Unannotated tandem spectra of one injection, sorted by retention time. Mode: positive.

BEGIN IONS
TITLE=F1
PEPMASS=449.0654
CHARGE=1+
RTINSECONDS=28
180.9749 6
203.0502 3
222.9973 17
257.0475 21
257.1112 1
365.1050 74
365.1734 2
381.0815 100
381.1420 5
END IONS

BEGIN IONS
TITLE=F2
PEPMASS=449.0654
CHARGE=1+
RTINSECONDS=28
120.9635 77
144.1190 7
182.9984 42
203.0526 100
203.1241 8
203.1436 2
END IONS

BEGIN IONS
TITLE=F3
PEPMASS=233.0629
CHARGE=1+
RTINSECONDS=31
66.3245 4
100.0388 49
100.0624 5
233.0618 100
END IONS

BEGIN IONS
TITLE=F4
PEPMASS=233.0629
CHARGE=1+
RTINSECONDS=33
49.6283 17
79.0519 100
79.0698 15
79.0994 5
152.2129 12
END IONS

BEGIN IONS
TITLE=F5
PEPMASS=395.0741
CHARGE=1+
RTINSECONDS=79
71.0489 100
165.0706 27
179.0715 41
179.1053 66
188.1277 53
215.1438 21
217.0850 42
219.0620 44
237.1259 18
255.0532 16
261.0730 25
280.0761 17
281.1048 50
303.1298 47
305.1554 16
328.1046 26
329.1510 18
336.0704 34
END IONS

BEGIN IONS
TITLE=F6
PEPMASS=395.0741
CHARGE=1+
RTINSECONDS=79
70.0711 42
81.0686 84
86.0601 88
108.9933 48
138.0624 35
172.0734 50
179.0833 33
187.0830 22
200.0145 25
202.1087 100
202.9777 65
213.0608 60
215.1416 26
217.0955 50
223.1197 35
229.0663 30
307.1271 27
320.0878 83
END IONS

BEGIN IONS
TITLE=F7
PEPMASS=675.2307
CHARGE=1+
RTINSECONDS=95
163.0388 3
191.1414 1
257.1288 2
327.2880 2
328.0848 2
339.1418 3
359.1533 6
439.2093 3
513.3143 1
540.1982 2
584.1931 2
584.7300 1
639.2710 2
643.2433 1
643.2788 2
652.7500 2
657.2507 4
675.2322 100
END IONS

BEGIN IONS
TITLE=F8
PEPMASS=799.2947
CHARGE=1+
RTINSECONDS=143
117.0703 6
176.0673 5
339.1530 6
347.1722 11
347.6732 15
365.1085 7
367.1509 100
411.1417 42
423.1161 8
469.1197 10
494.1526 6
586.1822 5
607.2540 6
628.1877 6
661.2208 5
671.2122 11
703.2327 6
735.2586 8
END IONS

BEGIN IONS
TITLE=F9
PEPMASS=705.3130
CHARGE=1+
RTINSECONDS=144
152.1069 15
253.1345 12
428.1603 10
460.1852 12
488.1813 52
494.2309 10
504.2119 100
521.2143 9
536.2114 9
536.2388 20
538.2193 71
539.2237 12
552.2325 12
553.2405 23
554.2464 23
591.2266 17
623.2499 9
641.2606 13
END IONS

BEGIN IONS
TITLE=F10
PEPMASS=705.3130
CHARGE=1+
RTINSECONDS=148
243.1459 2
315.1561 2
361.1955 4
552.2309 12
553.2420 2
554.2483 26
598.2540 2
610.1968 2
623.2439 5
624.1926 2
641.2617 50
642.2601 6
652.2303 2
673.2479 5
673.2853 21
687.2572 2
688.7777 2
705.3115 100
END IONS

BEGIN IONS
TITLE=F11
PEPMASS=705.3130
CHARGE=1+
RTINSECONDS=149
225.1364 19
257.1529 18
269.1300 18
285.1219 18
461.2289 19
475.1770 22
475.2118 23
488.1809 27
494.2289 17
504.2111 100
510.1528 20
537.2548 19
553.2421 45
554.2546 33
563.2252 21
564.2343 27
630.2718 20
641.2583 47
END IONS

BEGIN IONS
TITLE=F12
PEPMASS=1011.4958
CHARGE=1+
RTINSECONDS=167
83.0096 4
111.0042 2
111.0408 17
157.1009 2
179.0827 12
239.1032 2
249.0881 20
267.0988 9
267.1350 9
327.1567 96
328.1602 2
355.1515 24
415.1725 8
517.2413 100
518.2440 5
END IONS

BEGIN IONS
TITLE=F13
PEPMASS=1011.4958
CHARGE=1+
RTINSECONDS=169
111.0411 2
179.0819 1
249.0883 2
267.0989 2
267.1347 2
327.1566 13
355.1513 5
415.1732 2
517.2413 100
518.2444 4
1011.4927 17
END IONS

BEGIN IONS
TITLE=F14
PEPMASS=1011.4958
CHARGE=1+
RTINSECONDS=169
83.0093 3
111.0039 4
111.0410 21
157.1013 2
179.0828 14
239.1043 3
249.0886 17
267.0992 7
267.1350 10
327.1569 100
327.2484 3
328.1606 4
355.1512 27
356.1530 2
415.1726 9
517.2414 100
517.3572 1
518.2448 5
END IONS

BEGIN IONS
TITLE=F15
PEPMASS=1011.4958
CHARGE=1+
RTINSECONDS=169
83.0095 40
111.0045 10
111.0411 100
111.0950 3
142.0773 2
157.1011 36
179.0831 79
179.1337 3
239.1030 8
249.0889 97
249.1676 2
250.0928 4
267.0987 21
267.1345 13
327.1565 68
328.1614 2
355.1516 10
415.1732 8
END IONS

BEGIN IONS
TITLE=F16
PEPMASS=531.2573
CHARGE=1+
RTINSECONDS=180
83.0103 24
111.0048 13
125.0573 97
125.1120 2
157.1008 50
158.1045 3
179.0825 33
180.0869 2
239.1030 3
245.1165 2
249.0885 100
249.1668 2
250.0920 2
267.0990 10
281.1510 4
341.1721 15
369.1660 11
429.1864 2
END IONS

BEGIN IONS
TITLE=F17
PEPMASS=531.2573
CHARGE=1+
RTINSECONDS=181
83.0101 9
111.0048 4
125.0572 51
157.1008 7
179.0832 22
239.1033 6
249.0885 50
250.0917 1
267.0993 14
268.1035 1
281.1515 9
341.1728 100
342.1763 4
369.1675 12
429.1888 5
531.2571 12
END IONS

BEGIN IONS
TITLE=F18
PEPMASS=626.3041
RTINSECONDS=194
83.0483 10
143.0849 7
171.0782 4
217.0877 7
231.1004 12
245.1549 4
259.0954 13
277.1050 15
319.1535 7
335.1460 4
343.1529 3
347.1484 10
365.1580 5
447.1996 12
449.2165 100
509.2381 30
549.2684 6
608.2556 9
END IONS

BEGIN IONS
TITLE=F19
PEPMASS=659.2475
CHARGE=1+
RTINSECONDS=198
404.1948 5
553.2065 12
555.2549 11
560.1927 4
570.2079 5
581.2047 34
587.2854 15
597.2671 8
599.2504 12
609.2296 9
613.2310 21
615.2789 5
627.2071 4
627.2431 23
631.2405 13
632.2375 5
641.2244 100
642.2308 12
END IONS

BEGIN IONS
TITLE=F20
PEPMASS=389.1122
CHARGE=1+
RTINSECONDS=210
73.0472 2
149.0445 42
149.1061 1
167.0549 5
207.0318 13
223.0634 100
224.0624 3
266.9993 2
281.0507 39
282.0508 3
297.0823 24
355.0696 11
371.1015 4
END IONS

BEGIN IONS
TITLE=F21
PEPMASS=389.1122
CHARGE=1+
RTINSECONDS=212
73.0461 3
124.0285 1
139.0737 1
149.0441 34
150.0467 4
167.0562 3
207.0310 22
223.0629 100
223.2238 2
224.0637 9
266.9979 2
281.0515 48
282.0559 2
297.0815 27
355.0699 10
356.0675 1
371.1015 2
END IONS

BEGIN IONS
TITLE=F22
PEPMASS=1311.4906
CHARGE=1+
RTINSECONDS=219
583.4854 1
605.2438 1
623.2498 100
623.3726 3
624.2513 6
657.2191 10
689.2435 11
END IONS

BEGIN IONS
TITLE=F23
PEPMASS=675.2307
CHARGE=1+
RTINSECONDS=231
476.1828 2
478.1841 2
529.1692 2
539.1950 2
571.2189 5
572.2292 2
583.1819 3
588.2227 2
601.1888 1
615.2059 2
616.2151 5
617.2184 1
631.2408 2
632.2440 1
643.2025 37
644.2054 2
657.2255 3
675.2305 100
END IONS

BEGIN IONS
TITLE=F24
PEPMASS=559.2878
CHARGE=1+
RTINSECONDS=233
83.0100 10
111.0057 9
111.0413 43
157.1013 4
179.0830 31
239.1002 4
248.9891 2
249.0881 44
267.0990 11
267.1349 12
282.0497 3
327.1562 100
328.1591 4
355.1523 17
358.0612 3
415.1719 7
422.1716 3
559.2870 13
END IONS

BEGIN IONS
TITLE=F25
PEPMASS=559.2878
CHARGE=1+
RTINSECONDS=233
45.0323 4
81.0705 5
83.0097 34
111.0060 7
111.0409 100
112.0447 4
157.1005 52
179.0827 48
215.1617 4
225.0570 5
248.1404 4
249.0877 68
267.0992 9
267.1341 11
267.9976 6
327.1553 7
355.1498 16
356.1510 5
END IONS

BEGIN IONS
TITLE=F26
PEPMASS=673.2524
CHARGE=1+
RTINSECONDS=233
138.0532 2
166.0494 10
244.1198 2
317.1799 2
416.1610 6
418.1766 17
444.1558 7
476.1815 100
476.2884 2
477.1857 7
508.2083 4
595.2391 2
613.2661 3
627.2802 3
629.2943 4
641.2357 6
655.2773 4
673.2556 32
END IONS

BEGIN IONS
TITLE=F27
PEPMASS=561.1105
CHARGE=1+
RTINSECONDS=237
73.0438 11
113.0474 2
135.1132 29
213.0600 50
213.1130 3
284.0485 18
286.0435 26
300.1283 13
300.1887 14
302.0831 6
326.1740 37
351.7190 11
368.2327 9
385.7365 5
404.8182 7
445.3295 21
540.7599 14
561.1116 100
END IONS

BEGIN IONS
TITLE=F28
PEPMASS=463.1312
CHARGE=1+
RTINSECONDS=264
73.0464 14
149.0446 13
207.0322 26
223.0637 66
224.0639 2
265.0197 2
266.9993 13
267.9987 1
281.0515 100
282.0526 4
297.0824 5
341.0181 7
355.0703 23
356.0705 1
END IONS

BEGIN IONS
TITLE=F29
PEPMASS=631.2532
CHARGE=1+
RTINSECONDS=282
147.0657 3
207.0338 3
282.0527 3
508.1888 3
511.2463 6
513.2302 4
514.2317 3
522.2030 3
527.2391 2
533.2518 4
536.2189 3
537.2258 100
538.2277 6
555.2347 10
569.2515 3
581.2148 21
582.2189 3
587.2642 6
END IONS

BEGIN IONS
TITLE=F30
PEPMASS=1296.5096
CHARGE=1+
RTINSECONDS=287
577.3297 1
610.2743 1
659.2473 23
659.3389 1
660.2497 18
661.2568 1
839.5013 1
948.9473 1
1012.4396 1
1288.3695 1
1288.4078 1
1296.5100 100
END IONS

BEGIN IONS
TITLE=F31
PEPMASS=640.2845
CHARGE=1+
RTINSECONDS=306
420.2309 4
421.2352 10
465.2277 6
466.2318 17
476.2164 4
478.2308 9
480.2480 6
481.2542 10
504.2465 13
522.2208 5
522.2570 11
538.2538 5
565.2454 9
566.2482 100
567.2510 4
581.2708 4
608.2581 4
640.2831 5
END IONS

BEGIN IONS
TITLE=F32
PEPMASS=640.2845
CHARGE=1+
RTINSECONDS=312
421.2351 3
422.2425 3
465.2287 5
466.2304 18
480.2476 7
481.2549 8
503.2432 2
504.2456 14
521.2536 2
522.2582 9
538.2518 6
565.2426 11
566.2478 100
566.3649 3
567.2509 3
581.2714 6
608.2564 3
640.2837 4
END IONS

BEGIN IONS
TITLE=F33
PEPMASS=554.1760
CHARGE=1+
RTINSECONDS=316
73.0465 9
207.0320 6
223.0640 38
223.1378 2
224.0667 2
266.9995 9
281.0520 21
297.0822 6
341.0182 3
355.0706 100
356.0719 5
371.1015 40
371.1976 1
372.1012 2
415.0368 1
429.0910 2
END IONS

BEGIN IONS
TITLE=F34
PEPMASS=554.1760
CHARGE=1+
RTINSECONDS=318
73.0461 9
147.0641 1
207.0322 6
223.0638 43
223.1401 1
224.0636 1
266.9987 13
281.0509 25
297.0821 6
341.0179 4
355.0698 100
356.0703 5
371.1006 42
372.1017 2
415.0379 1
429.0886 3
END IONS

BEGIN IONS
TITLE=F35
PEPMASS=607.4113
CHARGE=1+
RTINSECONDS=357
431.1890 2
433.2398 4
445.2029 2
446.2124 2
447.2191 3
459.2195 4
460.2278 11
461.2358 13
462.2398 2
473.2356 3
487.2509 2
505.2248 3
519.2403 2
519.2766 3
547.2729 100
548.2765 11
575.2671 2
579.2964 2
END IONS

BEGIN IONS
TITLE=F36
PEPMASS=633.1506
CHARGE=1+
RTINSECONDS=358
73.0466 12
75.0424 3
107.0833 2
149.0612 4
157.1028 2
207.0343 5
208.0331 3
226.0592 4
268.9943 5
269.9996 3
283.0486 4
343.0140 3
344.0121 2
346.0136 2
358.0731 4
417.0496 3
523.2335 4
633.1533 100
END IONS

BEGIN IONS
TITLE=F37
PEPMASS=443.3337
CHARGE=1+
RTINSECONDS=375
261.1336 38
440.9557 7
441.1125 26
443.3370 100
END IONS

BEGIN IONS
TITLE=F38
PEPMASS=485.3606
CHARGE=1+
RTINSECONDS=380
118.0848 21
186.2220 100
186.8421 3
228.7736 2
440.2593 5
485.3644 60
END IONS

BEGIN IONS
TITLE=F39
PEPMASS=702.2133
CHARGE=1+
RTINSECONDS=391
73.0460 95
147.0663 16
149.0446 9
151.1480 4
207.0310 82
221.0837 8
223.0634 47
265.0191 5
266.9990 72
267.9963 6
281.0522 88
282.0529 13
339.0376 7
341.0172 62
341.0827 5
342.0219 5
355.0694 100
356.0723 5
END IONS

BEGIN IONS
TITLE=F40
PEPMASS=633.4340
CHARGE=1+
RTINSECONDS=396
97.0991 33
111.0801 23
120.1117 3
121.1000 15
121.1122 4
125.0966 18
129.0901 26
131.1118 9
135.1157 13
223.2063 22
269.2100 20
291.1946 9
309.2046 74
325.2387 63
325.6764 5
448.3693 4
630.5251 3
633.4426 100
END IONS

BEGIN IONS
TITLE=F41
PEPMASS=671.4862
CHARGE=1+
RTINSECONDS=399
283.9427 1
319.1487 5
335.2210 6
431.2715 4
501.3553 5
502.3659 16
531.3548 4
541.3811 3
542.1043 2
542.3906 3
559.3912 4
559.4161 1
583.3942 22
653.4714 13
654.4447 5
655.9332 2
667.6315 4
671.4871 100
END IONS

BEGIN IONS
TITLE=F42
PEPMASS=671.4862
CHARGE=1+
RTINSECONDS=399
46.0636 12
99.0802 13
119.0862 6
318.2528 9
502.3636 12
520.3690 6
541.3842 17
542.3923 15
543.3982 12
557.3782 7
559.3980 7
582.3856 8
583.3951 33
584.3995 10
598.4156 8
653.4794 25
654.4772 18
671.4835 100
END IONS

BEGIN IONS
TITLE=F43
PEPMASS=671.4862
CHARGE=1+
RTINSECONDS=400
67.0153 23
195.0994 28
209.1162 15
281.1324 13
301.0032 4
303.1545 18
304.1544 12
337.2690 6
377.2279 22
431.2728 30
485.3177 6
542.3942 11
581.4111 4
583.1960 5
583.3937 100
583.5206 4
584.1070 5
584.4045 15
END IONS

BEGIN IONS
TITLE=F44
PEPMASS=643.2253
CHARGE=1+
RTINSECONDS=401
103.0938 7
186.2192 1
263.3241 1
269.1747 4
270.1742 2
313.2723 3
351.2517 4
467.3773 3
507.3997 2
508.4001 5
590.4800 3
597.2314 5
607.4892 1
625.4359 4
625.4854 1
639.5764 1
641.5568 1
643.2243 100
END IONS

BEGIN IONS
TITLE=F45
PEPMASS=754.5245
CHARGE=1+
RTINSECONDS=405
60.0441 35
60.0809 2
60.0929 1
101.0700 4
102.0908 100
102.1412 3
653.4295 1
695.9389 2
754.5285 46
END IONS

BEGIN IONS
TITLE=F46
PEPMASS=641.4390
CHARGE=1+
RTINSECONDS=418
55.0171 10
243.8356 2
323.6815 2
419.3202 2
507.4044 11
592.2263 3
637.5388 1
638.5516 1
641.4384 100
END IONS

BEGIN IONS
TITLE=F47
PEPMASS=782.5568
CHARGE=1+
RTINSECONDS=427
60.0438 46
60.0816 1
101.0720 24
101.1090 1
102.0912 100
161.1291 2
554.4083 2
611.0154 1
777.7358 2
782.5562 66
END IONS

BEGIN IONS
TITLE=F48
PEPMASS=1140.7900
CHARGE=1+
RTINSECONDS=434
60.0443 20
60.0836 1
102.0912 57
102.1420 1
233.2896 2
314.0925 1
634.4218 2
1058.9155 4
1140.7888 100
END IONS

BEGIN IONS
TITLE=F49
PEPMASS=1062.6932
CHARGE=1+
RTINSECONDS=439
478.1678 35
505.1089 25
514.0977 18
664.4697 28
698.4260 28
784.4673 18
860.1953 29
867.5289 18
932.5900 23
934.5790 20
936.5871 28
950.6059 27
975.6456 17
976.6229 36
986.6459 21
992.6372 17
1044.6667 40
1062.6849 100
END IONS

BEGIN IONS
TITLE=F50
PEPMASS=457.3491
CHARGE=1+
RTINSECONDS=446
455.1265 2
457.3492 100
END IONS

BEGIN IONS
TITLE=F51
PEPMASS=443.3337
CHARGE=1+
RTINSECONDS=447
261.1275 34
328.2489 17
328.2752 2
443.3377 100
END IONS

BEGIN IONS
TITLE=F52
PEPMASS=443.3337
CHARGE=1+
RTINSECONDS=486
91.1610 2
108.6084 5
402.5044 2
443.3381 100
END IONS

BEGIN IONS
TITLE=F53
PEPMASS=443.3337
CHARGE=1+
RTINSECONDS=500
178.0869 100
178.1100 42
178.1460 11
261.1315 16
271.1490 22
399.3066 33
443.3290 52
END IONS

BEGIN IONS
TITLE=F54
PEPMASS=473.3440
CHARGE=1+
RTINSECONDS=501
186.2239 41
261.9657 11
419.1226 8
473.3492 100
END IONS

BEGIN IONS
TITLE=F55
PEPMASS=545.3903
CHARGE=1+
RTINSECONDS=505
69.0765 13
161.0961 100
161.1645 4
235.1301 55
291.1519 59
325.9806 10
330.7522 8
338.0396 30
477.2305 31
477.3055 3
END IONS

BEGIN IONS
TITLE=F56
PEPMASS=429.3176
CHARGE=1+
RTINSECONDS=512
192.8798 12
429.3179 100
END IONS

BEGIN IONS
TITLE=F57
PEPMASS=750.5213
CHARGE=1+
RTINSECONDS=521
60.0439 7
88.0753 100
88.1124 13
89.0780 1
750.5234 59
END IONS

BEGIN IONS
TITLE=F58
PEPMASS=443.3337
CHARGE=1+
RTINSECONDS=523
442.3650 3
443.3007 23
443.3339 100
443.3904 8
443.7686 1
END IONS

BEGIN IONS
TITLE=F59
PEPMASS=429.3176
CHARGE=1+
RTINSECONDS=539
49.0798 8
71.0825 20
165.0899 54
165.1590 2
404.0498 5
429.3135 100
END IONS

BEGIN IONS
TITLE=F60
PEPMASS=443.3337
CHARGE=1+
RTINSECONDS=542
91.9347 3
443.3332 100
END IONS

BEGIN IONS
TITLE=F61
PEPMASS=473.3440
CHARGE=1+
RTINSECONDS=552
118.0390 5
186.2197 17
305.1579 65
305.2492 3
308.7929 4
470.9919 2
471.3879 3
473.3477 100
END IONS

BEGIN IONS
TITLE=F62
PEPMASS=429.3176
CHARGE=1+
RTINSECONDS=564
107.0843 27
166.0772 23
168.0176 24
183.1964 26
261.1268 100
261.1706 6
329.1910 89
371.1172 7
END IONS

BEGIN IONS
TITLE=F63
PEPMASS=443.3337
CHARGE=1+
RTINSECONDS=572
241.2527 11
443.3359 100
END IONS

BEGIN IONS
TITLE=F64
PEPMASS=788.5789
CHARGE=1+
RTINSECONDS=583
60.0444 39
60.0826 2
88.0751 1
102.0913 100
103.0945 4
788.5793 19
END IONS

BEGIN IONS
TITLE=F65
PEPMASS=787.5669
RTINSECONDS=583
43.0175 2
60.0442 100
60.0833 4
60.0928 2
61.0478 11
69.0442 2
88.0741 4
101.0712 3
102.0912 87
102.1402 3
103.0947 12
574.4915 1
589.4804 2
END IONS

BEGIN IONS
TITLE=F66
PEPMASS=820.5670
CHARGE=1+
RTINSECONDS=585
109.0996 40
241.1571 100
241.2039 10
337.3768 12
389.9494 35
507.2055 54
508.1807 86
508.2922 7
556.6663 16
799.7168 16
799.7950 5
END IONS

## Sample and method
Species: Thapsia garganica
Preparation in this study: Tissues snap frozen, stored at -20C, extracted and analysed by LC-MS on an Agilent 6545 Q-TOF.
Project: Thapsia Chemical Defense
Repository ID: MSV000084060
